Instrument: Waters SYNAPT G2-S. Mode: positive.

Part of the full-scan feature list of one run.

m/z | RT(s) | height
241.271 | 164 | 3.4e2
306.309 | 164 | 1.9e2
139.123 | 164 | 1.8e2
180.976 | 164 | 1.7e2
715.155 | 164 | 1.4e2
753.225 | 165 | 1.8e2
388.396 | 165 | 1.6e2
209.155 | 165 | 1.6e2
125.070 | 166 | 1.6e2
271.167 | 166 | 1.6e2
132.101 | 166 | 1.4e2
693.183 | 168 | 2.5e2
188.174 | 168 | 2.2e2
230.247 | 168 | 1.8e2
516.541 | 168 | 1.3e2
423.195 | 169 | 1.7e2
802.248 | 169 | 1.3e2
306.302 | 170 | 2.5e2
120.080 | 170 | 2.4e2
762.210 | 170 | 1.9e2
165.113 | 171 | 2.9e2
126.022 | 171 | 2.3e2
140.106 | 171 | 2.3e2
189.113 | 171 | 1.7e2
392.246 | 171 | 1.4e2
286.339 | 171 | 1.4e2
173.076 | 171 | 1.2e2
800.251 | 172 | 2.3e2
368.424 | 172 | 1.4e2
209.173 | 172 | 1.4e2
100.112 | 172 | 1.2e2
156.065 | 173 | 3.2e2
169.134 | 173 | 2.8e2
801.246 | 173 | 2.0e2
112.111 | 173 | 1.9e2
181.107 | 173 | 1.3e2
194.116 | 174 | 1.9e2
261.128 | 174 | 1.6e2
710.190 | 175 | 2.1e2
181.169 | 175 | 2.1e2
